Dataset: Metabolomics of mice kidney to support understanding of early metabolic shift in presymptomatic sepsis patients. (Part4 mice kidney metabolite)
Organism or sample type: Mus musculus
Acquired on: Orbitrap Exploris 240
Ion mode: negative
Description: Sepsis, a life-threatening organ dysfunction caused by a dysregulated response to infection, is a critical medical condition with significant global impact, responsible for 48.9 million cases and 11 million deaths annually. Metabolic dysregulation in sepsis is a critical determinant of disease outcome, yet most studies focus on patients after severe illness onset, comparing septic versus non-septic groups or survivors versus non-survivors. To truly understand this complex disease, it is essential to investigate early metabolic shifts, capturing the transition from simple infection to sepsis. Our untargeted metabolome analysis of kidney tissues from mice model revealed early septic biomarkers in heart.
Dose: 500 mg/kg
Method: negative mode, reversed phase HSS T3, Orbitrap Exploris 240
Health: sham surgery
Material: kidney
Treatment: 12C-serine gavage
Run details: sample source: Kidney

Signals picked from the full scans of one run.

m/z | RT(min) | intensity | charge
347.832 | 0.10 | 6.2e4 | -
197.808 | 0.11 | 1.0e5 | -
221.842 | 0.12 | 1.3e5 | -
159.897 | 0.12 | 6.1e4 | -
228.846 | 0.12 | 5.5e4 | -
255.822 | 0.12 | 5.0e4 | -
219.845 | 0.14 | 2.1e5 | -
201.889 | 0.14 | 1.9e5 | -
161.850 | 0.14 | 1.8e5 | -
157.899 | 0.14 | 9.6e4 | -
165.844 | 0.14 | 6.0e4 | -
257.819 | 0.14 | 5.6e4 | -
163.847 | 0.15 | 2.1e5 | -
209.834 | 0.15 | 1.5e5 | -
203.886 | 0.15 | 1.2e5 | -
219.863 | 0.15 | 1.2e5 | -
189.871 | 0.15 | 1.1e5 | -
133.907 | 0.15 | 9.3e4 | -
238.875 | 0.15 | 8.1e4 | -
123.878 | 0.15 | 8.0e4 | -
148.879 | 0.16 | 9.9e4 | -
213.873 | 0.16 | 7.5e4 | -
195.811 | 0.16 | 6.1e4 | -
242.887 | 0.16 | 5.5e4 | -
289.935 | 0.16 | 4.6e4 | -
169.925 | 0.17 | 1.2e5 | -
234.924 | 0.17 | 6.9e4 | -
122.894 | 0.17 | 5.4e4 | -
145.881 | 0.17 | 5.3e4 | -
184.957 | 0.18 | 5.8e4 | -
219.952 | 0.18 | 5.5e4 | -
108.989 | 0.18 | 4.9e4 | -
131.952 | 0.18 | 4.6e4 | -
167.928 | 0.20 | 3.2e5 | -
91.912 | 0.20 | 1.3e5 | -
187.874 | 0.20 | 1.3e5 | -
150.983 | 0.20 | 8.1e4 | -
169.907 | 0.21 | 6.1e4 | -
87.925 | 0.22 | 4.9e4 | -
232.931 | 0.23 | 7.8e4 | -
654.720 | 0.23 | 7.0e4 | 1
98.907 | 0.24 | 3.1e5 | -
498.785 | 0.24 | 7.4e4 | -
100.904 | 0.24 | 6.8e4 | -
466.817 | 0.24 | 6.2e4 | -
159.887 | 0.24 | 6.2e4 | -
142.947 | 0.24 | 5.1e4 | -
656.715 | 0.25 | 3.0e5 | 1
511.793 | 0.25 | 2.4e5 | 1
348.859 | 0.25 | 2.3e5 | -
136.910 | 0.25 | 2.3e5 | -
326.830 | 0.25 | 1.9e5 | -
308.864 | 0.25 | 1.8e5 | -
144.943 | 0.25 | 1.5e5 | -
338.859 | 0.25 | 1.2e5 | -
102.934 | 0.25 | 1.2e5 | -
100.905 | 0.25 | 1.1e5 | -
611.718 | 0.25 | 1.0e5 | 1
362.875 | 0.25 | 1.0e5 | 1
182.897 | 0.25 | 1.0e5 | -
234.761 | 0.25 | 9.1e4 | -
172.868 | 0.25 | 8.8e4 | -
188.933 | 0.25 | 8.6e4 | -
554.720 | 0.25 | 8.4e4 | 1
482.790 | 0.25 | 7.6e4 | -
330.887 | 0.25 | 7.1e4 | -
335.862 | 0.25 | 6.5e4 | -
148.919 | 0.25 | 6.1e4 | -
92.920 | 0.25 | 5.9e4 | -
263.866 | 0.25 | 5.6e4 | -
207.918 | 0.25 | 5.5e4 | -
262.858 | 0.25 | 5.4e4 | -
147.939 | 0.25 | 5.2e4 | -
509.797 | 0.25 | 5.0e4 | -
153.900 | 0.25 | 4.7e4 | -
98.907 | 0.27 | 3.4e5 | -
465.787 | 0.27 | 2.5e5 | 1
307.856 | 0.27 | 2.2e5 | -
239.903 | 0.27 | 2.1e5 | -
494.790 | 0.27 | 1.8e5 | 1
274.859 | 0.27 | 1.1e5 | -
210.885 | 0.27 | 9.0e4 | -
145.941 | 0.27 | 7.4e4 | -
100.953 | 0.27 | 7.2e4 | -
121.913 | 0.27 | 7.0e4 | -
334.864 | 0.27 | 7.0e4 | -
188.942 | 0.27 | 6.9e4 | -
321.872 | 0.27 | 5.9e4 | -
408.788 | 0.27 | 5.7e4 | -
340.854 | 0.27 | 4.8e4 | -
104.929 | 0.27 | 4.6e4 | -
334.880 | 0.27 | 4.6e4 | -
154.947 | 0.28 | 1.6e5 | -
461.795 | 0.28 | 1.3e5 | -
349.867 | 0.28 | 1.0e5 | -
346.865 | 0.28 | 7.0e4 | -
212.882 | 0.28 | 6.5e4 | -
484.789 | 0.28 | 5.6e4 | -
316.870 | 0.28 | 5.4e4 | -
163.929 | 0.28 | 4.8e4 | -
